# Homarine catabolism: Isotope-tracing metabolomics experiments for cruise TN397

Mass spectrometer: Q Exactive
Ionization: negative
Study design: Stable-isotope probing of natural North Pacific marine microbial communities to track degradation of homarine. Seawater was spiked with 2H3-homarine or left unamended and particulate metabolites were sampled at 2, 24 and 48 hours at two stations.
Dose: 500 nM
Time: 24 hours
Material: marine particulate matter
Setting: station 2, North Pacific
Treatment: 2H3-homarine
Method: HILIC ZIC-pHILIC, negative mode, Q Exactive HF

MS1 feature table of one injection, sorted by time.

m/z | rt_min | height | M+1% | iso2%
61.0088 | 22.35 | 1.5e5 | - | -
93.0334 | 22.37 | 2.6e5 | - | -
144.9745 | 22.37 | 5.1e4 | - | -
218.0680 | 22.37 | 4.1e4 | - | -
227.0575 | 22.37 | 3.8e4 | - | -
61.0174 | 22.42 | 3.7e5 | - | -
156.0559 | 22.43 | 7.4e4 | - | -
185.0462 | 22.43 | 5.1e4 | - | -
172.0067 | 22.43 | 4.8e4 | - | -
107.0368 | 22.45 | 7.8e4 | - | -
228.0696 | 22.45 | 5.3e4 | - | -
125.0710 | 22.45 | 4.2e4 | - | -
91.0307 | 22.45 | 4.0e4 | - | -
158.0715 | 22.46 | 6.0e4 | - | -
102.9876 | 22.46 | 5.0e4 | - | -
167.0454 | 22.48 | 4.4e4 | - | -
69.0163 | 22.49 | 5.1e4 | - | -
68.0242 | 22.52 | 5.4e4 | - | -
204.0886 | 22.54 | 6.8e4 | - | -
200.0938 | 22.54 | 6.6e4 | - | -
188.9539 | 22.54 | 5.5e4 | - | -
182.0565 | 22.54 | 5.4e4 | - | -
92.0130 | 22.54 | 5.1e4 | - | -
88.0393 | 22.54 | 4.4e4 | - | -
61.9981 | 22.56 | 1.0e5 | - | -
241.0846 | 22.56 | 5.6e4 | - | -
121.0590 | 22.56 | 4.9e4 | - | -
215.0096 | 22.56 | 3.9e4 | - | -
164.0570 | 22.56 | 3.9e4 | - | -
146.0544 | 22.57 | 6.9e4 | - | -
84.0444 | 22.57 | 4.7e4 | - | -
107.0604 | 22.57 | 4.0e4 | - | -
61.0021 | 22.59 | 3.4e5 | - | -
61.0361 | 22.59 | 1.1e5 | - | -
96.0444 | 22.59 | 7.0e4 | - | -
196.0625 | 22.59 | 4.6e4 | - | -
124.0809 | 22.59 | 4.0e4 | - | -
111.0553 | 22.60 | 3.8e5 | - | -
117.0196 | 22.62 | 9.6e4 | - | -
162.0778 | 22.62 | 7.2e4 | - | -
83.0320 | 22.62 | 4.4e4 | - | -
255.0999 | 22.63 | 4.2e4 | - | -
97.0396 | 22.68 | 4.6e5 | - | -
149.0541 | 22.68 | 8.8e4 | - | -
213.0735 | 22.68 | 8.4e4 | - | -
142.0401 | 22.68 | 8.0e4 | - | -
61.0270 | 22.68 | 7.8e4 | - | -
183.0670 | 22.68 | 5.4e4 | - | -
256.9466 | 22.68 | 5.3e4 | - | -
217.0726 | 22.68 | 5.2e4 | - | -
96.0273 | 22.68 | 5.1e4 | - | -
220.0837 | 22.68 | 5.0e4 | - | -
208.9496 | 22.68 | 4.9e4 | - | -
103.0139 | 22.68 | 4.8e4 | - | -
131.0354 | 22.70 | 4.8e5 | - | -
98.0236 | 22.70 | 4.6e5 | - | -
192.0773 | 22.70 | 5.2e4 | - | -
207.9528 | 22.70 | 4.4e4 | - | -
96.0556 | 22.71 | 1.6e5 | - | -
176.0823 | 22.71 | 4.9e4 | - | -
137.0710 | 22.71 | 4.0e4 | - | -
155.0355 | 22.73 | 3.8e4 | - | -
219.0884 | 22.74 | 6.0e4 | - | -
272.9245 | 22.74 | 5.1e4 | - | -
61.0043 | 22.76 | 5.5e4 | - | -
136.0143 | 22.76 | 4.8e4 | - | -
152.0345 | 22.76 | 3.9e4 | - | -
168.0772 | 22.77 | 5.3e4 | - | -
152.0457 | 22.79 | 2.0e5 | - | -
61.0270 | 22.79 | 8.0e4 | - | -
108.0556 | 22.80 | 1.5e5 | - | -
112.0505 | 22.80 | 6.6e4 | - | -
241.0844 | 22.80 | 5.6e4 | - | -
123.0554 | 22.82 | 4.0e5 | - | -
94.0287 | 22.82 | 2.3e5 | - | -
148.0620 | 22.82 | 5.2e4 | - | -
170.0464 | 22.82 | 3.9e4 | - | -
142.0613 | 22.82 | 3.9e4 | - | -
96.9590 | 22.85 | 4.5e5 | - | -
61.0085 | 22.85 | 1.3e5 | - | -
117.0195 | 22.85 | 1.0e5 | - | -
135.0667 | 22.85 | 8.3e4 | - | -
211.9119 | 22.85 | 4.2e4 | - | -
198.0227 | 22.85 | 3.8e4 | - | -
131.0433 | 22.85 | 3.8e4 | - | -
108.0386 | 22.87 | 9.2e4 | - | -
147.0556 | 22.87 | 6.4e4 | - | -
225.0891 | 22.87 | 5.8e4 | - | -
164.0570 | 22.87 | 5.1e4 | - | -
230.1047 | 22.88 | 4.6e4 | - | -
107.0368 | 22.90 | 7.3e4 | - | -
115.0058 | 22.90 | 4.7e4 | - | -
84.0443 | 22.90 | 4.5e4 | - | -
96.0317 | 22.90 | 4.5e4 | - | -
249.9703 | 22.90 | 4.3e4 | - | -
137.0710 | 22.90 | 4.1e4 | - | -
66.0166 | 22.91 | 6.6e4 | - | -
61.9981 | 22.93 | 1.0e5 | - | -
68.0242 | 22.93 | 6.5e4 | - | -
61.0174 | 22.95 | 4.7e5 | - | -
191.9752 | 22.95 | 7.0e4 | - | -
228.0888 | 22.96 | 6.6e4 | - | -
145.0399 | 22.96 | 4.2e4 | - | -
108.0192 | 22.98 | 4.9e5 | - | -
243.0997 | 22.98 | 5.5e4 | - | -
194.0566 | 22.98 | 4.8e4 | - | -
188.0573 | 22.99 | 9.3e4 | - | -
117.0911 | 22.99 | 3.8e4 | - | -
79.0290 | 23.01 | 1.2e5 | - | -
207.0884 | 23.01 | 5.9e4 | - | -
206.0680 | 23.01 | 5.3e4 | - | -
154.0250 | 23.01 | 4.5e4 | - | -
99.0440 | 23.01 | 4.0e4 | - | -
200.0574 | 23.02 | 6.4e4 | - | -
218.0681 | 23.02 | 5.1e4 | - | -
125.0710 | 23.02 | 4.9e4 | - | -
228.0697 | 23.02 | 4.7e4 | - | -
114.0550 | 23.02 | 4.4e4 | - | -
94.9920 | 23.04 | 2.6e5 | - | -
151.0617 | 23.04 | 1.2e5 | - | -
61.0360 | 23.04 | 9.3e4 | - | -
143.0354 | 23.04 | 8.5e4 | - | -
201.0778 | 23.05 | 1.0e5 | - | -
199.0621 | 23.07 | 6.6e4 | - | -
148.0620 | 23.07 | 4.2e4 | - | -
111.0553 | 23.08 | 3.9e5 | - | -
67.0289 | 23.08 | 2.9e5 | - | -
94.0035 | 23.08 | 1.9e5 | - | -
61.0271 | 23.08 | 9.2e4 | - | -
108.0273 | 23.08 | 6.6e4 | - | -
178.0728 | 23.08 | 4.9e4 | - | -
84.0207 | 23.08 | 4.8e4 | - | -
151.0698 | 23.08 | 3.8e4 | - | -
124.0506 | 23.10 | 4.8e5 | - | -
111.0189 | 23.10 | 4.5e5 | - | -
133.0510 | 23.10 | 4.1e5 | - | -
61.0016 | 23.10 | 2.6e5 | - | -
179.0569 | 23.10 | 1.8e5 | - | -
193.0727 | 23.10 | 1.6e5 | - | -
135.0302 | 23.10 | 1.5e5 | - | -
134.0714 | 23.10 | 1.5e5 | - | -
117.0197 | 23.10 | 1.5e5 | - | -
202.0731 | 23.10 | 1.3e5 | - | -
101.0345 | 23.10 | 1.3e5 | - | -
126.0299 | 23.10 | 1.3e5 | - | -
190.0729 | 23.10 | 1.3e5 | - | -
147.0304 | 23.10 | 1.2e5 | - | -
164.0822 | 23.10 | 8.8e4 | - | -
159.0304 | 23.10 | 7.8e4 | - | -
164.0651 | 23.10 | 7.0e4 | - | -
176.0572 | 23.10 | 6.9e4 | - | -
102.0549 | 23.10 | 6.8e4 | - | -
163.0506 | 23.10 | 6.5e4 | - | -
181.0725 | 23.10 | 6.0e4 | - | -
128.0455 | 23.10 | 5.1e4 | - | -
155.0355 | 23.10 | 4.7e4 | - | -
173.0462 | 23.12 | 1.8e5 | - | -
61.0088 | 23.12 | 1.3e5 | - | -
174.0667 | 23.12 | 1.1e5 | - | -
160.0621 | 23.12 | 1.0e5 | - | -
157.0113 | 23.12 | 6.3e4 | - | -
121.0033 | 23.12 | 5.7e4 | - | -
192.0774 | 23.12 | 4.9e4 | - | -
229.0844 | 23.12 | 4.0e4 | - | -
61.0368 | 23.13 | 6.6e4 | - | -
96.9763 | 23.13 | 5.8e4 | - | -
230.0683 | 23.13 | 5.3e4 | - | -
227.0575 | 23.13 | 5.0e4 | - | -
144.0195 | 23.13 | 4.6e4 | - | -
196.0624 | 23.15 | 5.1e4 | - | -
153.0411 | 23.15 | 4.8e4 | - | -
174.0416 | 23.15 | 3.9e4 | - | -
92.0130 | 23.16 | 6.3e4 | - | -
96.0318 | 23.16 | 6.1e4 | - | -
61.0431 | 23.16 | 5.1e4 | - | -
84.0443 | 23.16 | 4.8e4 | - | -
146.0463 | 23.16 | 4.4e4 | - | -
170.0564 | 23.16 | 4.3e4 | - | -
116.0244 | 23.18 | 2.5e5 | - | -
119.0605 | 23.18 | 7.5e4 | - | -
95.0603 | 23.18 | 7.1e4 | - | -
135.0384 | 23.18 | 6.3e4 | - | -
176.0823 | 23.18 | 5.3e4 | - | -
160.0701 | 23.18 | 5.1e4 | - | -
220.0837 | 23.18 | 5.0e4 | - | -
185.0463 | 23.18 | 4.9e4 | - | -
139.0616 | 23.18 | 4.4e4 | - | -
89.0134 | 23.19 | 2.3e5 | - | -
146.0351 | 23.19 | 2.1e5 | - | -
137.0459 | 23.19 | 1.4e5 | - | -
93.0447 | 23.19 | 8.3e4 | - | -
108.0444 | 23.19 | 8.1e4 | - | -
118.0037 | 23.19 | 6.9e4 | - | -
124.0141 | 23.19 | 6.4e4 | - | -
189.0414 | 23.19 | 6.2e4 | - | -
83.0320 | 23.19 | 5.8e4 | - | -
232.0840 | 23.19 | 5.6e4 | - | -
194.0567 | 23.19 | 5.6e4 | - | -
207.9529 | 23.19 | 5.4e4 | - | -
96.0273 | 23.19 | 4.5e4 | - | -
77.0134 | 23.19 | 4.1e4 | - | -
106.0161 | 23.19 | 4.0e4 | - | -
164.0571 | 23.19 | 3.8e4 | - | -
123.0302 | 23.21 | 9.3e4 | - | -
165.0775 | 23.21 | 8.8e4 | - | -
139.0141 | 23.21 | 6.4e4 | - | -
152.0344 | 23.21 | 5.4e4 | - | -
123.0667 | 23.21 | 5.0e4 | - | -
115.0027 | 23.21 | 4.3e4 | - | -
87.0270 | 23.21 | 3.9e4 | - | -
137.0540 | 23.22 | 7.1e4 | - | -
209.0676 | 23.22 | 4.5e4 | - | -
177.0412 | 23.24 | 1.0e5 | - | -
89.9797 | 23.24 | 8.0e4 | - | -
226.0734 | 23.24 | 6.5e4 | - | -
131.0434 | 23.24 | 4.5e4 | - | -
122.0713 | 23.24 | 4.1e4 | - | -
76.9902 | 23.26 | 4.2e5 | - | -
112.9982 | 23.26 | 1.4e5 | - | -
91.0307 | 23.26 | 4.7e4 | - | -
61.0041 | 23.27 | 7.4e4 | - | -
208.9496 | 23.29 | 6.3e4 | - | -
176.0652 | 23.29 | 3.9e4 | - | -
188.9539 | 23.30 | 4.2e4 | - | -
148.9610 | 23.32 | 4.4e5 | - | -
117.0198 | 23.32 | 1.2e5 | - | -
214.0803 | 23.35 | 6.7e4 | - | -
144.9745 | 23.35 | 4.1e4 | - | -
192.9720 | 23.37 | 6.3e4 | - | -
61.2216 | 23.37 | 4.4e4 | - | -
103.0138 | 23.40 | 4.5e4 | - | -
61.9883 | 23.40 | 4.0e4 | - | -
115.0029 | 23.41 | 3.8e4 | - | -
94.9919 | 23.43 | 2.7e5 | - | -
61.0364 | 23.43 | 9.0e4 | - | -
116.9275 | 23.46 | 2.4e5 | - | -
107.0371 | 23.46 | 3.9e4 | - | -
137.9397 | 23.46 | 3.8e4 | - | -
232.0840 | 23.47 | 5.0e4 | - | -
96.9763 | 23.54 | 5.9e4 | - | -
117.9277 | 23.54 | 4.3e4 | - | -
83.0321 | 23.55 | 4.8e4 | - | -
96.9590 | 23.57 | 2.6e5 | - | -
147.0556 | 23.57 | 4.2e4 | - | -
68.0243 | 23.60 | 5.9e4 | - | -
82.0399 | 23.63 | 4.2e5 | - | -
190.9182 | 23.63 | 4.7e4 | - | -
126.0299 | 23.65 | 1.5e5 | - | -
124.0141 | 23.65 | 7.9e4 | - | -
108.0386 | 23.65 | 6.6e4 | - | -
191.0933 | 23.65 | 4.8e4 | - | -
61.0359 | 23.68 | 1.3e5 | - | -
140.0344 | 23.68 | 4.5e4 | - | -
61.0366 | 23.69 | 7.6e4 | - | -
248.9659 | 23.69 | 5.8e4 | - | -
227.0576 | 23.69 | 5.3e4 | - | -
215.0095 | 23.71 | 4.5e4 | - | -
272.9245 | 23.71 | 4.2e4 | - | -
94.9919 | 23.74 | 3.1e5 | - | -
114.0550 | 23.74 | 5.0e4 | - | -
123.0078 | 23.74 | 5.0e4 | - | -
78.9579 | 23.75 | 4.5e4 | - | -
82.0399 | 23.77 | 4.4e5 | - | -
61.0087 | 23.77 | 1.1e5 | - | -
88.9869 | 23.77 | 5.7e4 | - | -
84.0207 | 23.77 | 4.1e4 | - | -
87.0440 | 23.79 | 3.7e5 | - | -
137.0459 | 23.79 | 1.2e5 | - | -
138.9135 | 23.79 | 4.7e4 | - | -
144.0194 | 23.80 | 4.0e4 | - | -
162.0778 | 23.80 | 3.8e4 | - | -
132.9833 | 23.82 | 4.6e5 | - | -
119.0605 | 23.82 | 4.1e4 | - | -
120.9713 | 23.83 | 5.8e4 | - | -
115.0291 | 23.83 | 4.7e4 | - | -
142.0614 | 23.83 | 4.5e4 | - | -
214.0800 | 23.86 | 7.3e4 | - | -
61.0270 | 23.86 | 7.2e4 | - | -
207.0883 | 23.86 | 6.1e4 | - | -
189.0413 | 23.86 | 5.0e4 | - | -
68.0243 | 23.86 | 4.2e4 | - | -
112.0029 | 23.88 | 9.9e4 | - | -
107.0369 | 23.88 | 4.9e4 | - | -
91.0306 | 23.89 | 4.8e4 | - | -
61.0174 | 23.93 | 5.0e5 | - | -
217.0727 | 23.93 | 5.5e4 | - | -
248.9659 | 23.93 | 4.2e4 | - | -
61.0273 | 23.94 | 8.8e4 | - | -
124.0393 | 23.94 | 6.7e4 | - | -
172.0510 | 23.94 | 4.0e4 | - | -
76.9902 | 23.96 | 3.9e5 | - | -
61.0087 | 23.96 | 1.4e5 | - | -
61.0042 | 23.96 | 7.6e4 | - | -
83.0001 | 23.96 | 6.1e4 | - | -
165.0299 | 23.96 | 5.4e4 | - | -
218.0681 | 23.96 | 4.5e4 | - | -
142.0401 | 23.96 | 4.3e4 | - | -
61.0010 | 23.97 | 4.3e5 | - | -
214.0801 | 23.97 | 7.2e4 | - | -
174.9405 | 23.97 | 4.5e4 | - | -
146.0544 | 23.99 | 5.2e4 | - | -
119.0353 | 24.00 | 4.5e4 | - | -
87.0440 | 24.03 | 4.2e5 | - | -
61.0360 | 24.03 | 9.1e4 | - | -
158.0159 | 24.03 | 5.0e4 | - | -
214.0813 | 24.05 | 8.2e4 | - | -
124.0143 | 24.05 | 7.4e4 | - | -
227.0574 | 24.05 | 4.8e4 | - | -
207.0884 | 24.05 | 4.4e4 | - | -
144.9746 | 24.05 | 4.2e4 | - | -
80.0129 | 24.05 | 4.0e4 | - | -
121.0397 | 24.07 | 4.9e5 | - | -
117.0198 | 24.10 | 8.4e4 | - | -
87.0076 | 24.11 | 4.0e5 | - | -
153.0410 | 24.11 | 4.9e4 | - | -
118.0036 | 24.11 | 3.8e4 | - | -
91.0210 | 24.13 | 2.7e5 | - | -
83.0320 | 24.13 | 6.4e4 | - | -
140.0344 | 24.13 | 6.3e4 | - | -
91.0306 | 24.13 | 5.2e4 | - | -
207.9530 | 24.13 | 3.9e4 | - | -
124.0392 | 24.14 | 7.7e4 | - | -
218.0681 | 24.14 | 4.1e4 | - | -
112.0267 | 24.14 | 4.0e4 | - | -
188.9539 | 24.16 | 4.6e4 | - | -
131.9905 | 24.16 | 4.1e4 | - | -
117.0546 | 24.16 | 4.0e4 | - | -
76.9688 | 24.17 | 4.2e4 | - | -
80.0242 | 24.19 | 6.3e4 | - | -
142.0249 | 24.19 | 4.9e4 | - | -
139.0616 | 24.19 | 4.2e4 | - | -
195.0519 | 24.19 | 3.8e4 | - | -
106.0156 | 24.21 | 4.2e4 | - | -
61.0043 | 24.24 | 7.0e4 | - | -
152.0344 | 24.24 | 4.8e4 | - | -
142.0401 | 24.24 | 4.4e4 | - | -
116.0788 | 24.25 | 3.8e4 | - | -
61.0361 | 24.27 | 1.0e5 | - | -
98.0429 | 24.27 | 4.2e4 | - | -
165.0300 | 24.27 | 3.9e4 | - | -
124.0393 | 24.28 | 8.2e4 | - | -
96.0444 | 24.28 | 6.5e4 | - | -
68.0242 | 24.28 | 6.1e4 | - | -
207.0883 | 24.28 | 4.2e4 | - | -
145.0399 | 24.31 | 4.6e4 | - | -
206.0567 | 24.33 | 4.2e4 | - | -
192.0774 | 24.33 | 3.9e4 | - | -
93.0334 | 24.36 | 3.1e5 | 10 | -
61.0087 | 24.36 | 1.3e5 | - | -
87.0269 | 24.36 | 7.4e4 | - | -
117.0547 | 24.36 | 5.2e4 | - | -
199.1701 | 24.36 | 5.1e4 | - | -
207.0522 | 24.36 | 5.0e4 | - | -
132.0292 | 24.36 | 4.6e4 | - | -
126.0663 | 24.36 | 4.1e4 | - | -
94.9631 | 24.38 | 1.1e5 | - | -
119.0605 | 24.38 | 4.8e4 | - | -
198.0227 | 24.38 | 4.8e4 | - | -
88.9869 | 24.38 | 4.1e4 | - | -
61.9960 | 24.39 | 4.9e5 | - | -
121.0397 | 24.39 | 4.9e5 | - | -
128.0455 | 24.39 | 8.4e4 | - | -
91.0306 | 24.39 | 5.1e4 | - | -
93.0195 | 24.39 | 5.0e4 | - | -
117.0447 | 24.39 | 4.7e4 | - | -
131.0453 | 24.39 | 4.1e4 | - | -
137.0459 | 24.41 | 1.4e5 | - | -
94.9920 | 24.42 | 3.3e5 | - | -
84.0272 | 24.42 | 1.9e5 | - | -
119.0353 | 24.42 | 4.7e4 | - | -
219.0886 | 24.42 | 4.6e4 | - | -
124.0031 | 24.42 | 4.6e4 | - | -
127.0391 | 24.42 | 4.4e4 | - | -
61.0364 | 24.44 | 9.5e4 | - | -
198.0516 | 24.44 | 4.7e4 | - | -
109.0146 | 24.44 | 4.2e4 | - | -
82.0399 | 24.45 | 4.5e5 | - | -
120.0557 | 24.45 | 3.6e5 | - | -
94.0035 | 24.45 | 2.7e5 | - | -
206.0681 | 24.45 | 4.8e4 | - | -
114.0186 | 24.47 | 4.4e5 | - | -
87.0076 | 24.47 | 3.7e5 | - | -
120.0193 | 24.47 | 2.5e5 | - | -
110.0430 | 24.47 | 1.9e5 | - | -
117.0181 | 24.47 | 1.1e5 | - | -
124.0142 | 24.47 | 9.8e4 | - | -
115.0292 | 24.47 | 5.6e4 | - | -
61.0430 | 24.47 | 5.6e4 | - | -
135.9441 | 24.47 | 5.1e4 | - | -
192.0774 | 24.47 | 5.0e4 | - | -
61.0271 | 24.48 | 8.4e4 | - | -
103.0290 | 24.48 | 4.4e4 | - | -
61.0090 | 24.50 | 1.4e5 | - | -
232.0840 | 24.53 | 6.4e4 | - | -
220.0838 | 24.53 | 5.6e4 | - | -
147.0556 | 24.53 | 5.4e4 | - | -
115.0027 | 24.53 | 5.2e4 | - | -
138.9135 | 24.53 | 4.2e4 | - | -
272.9244 | 24.53 | 3.8e4 | - | -
82.0399 | 24.55 | 4.4e5 | - | -
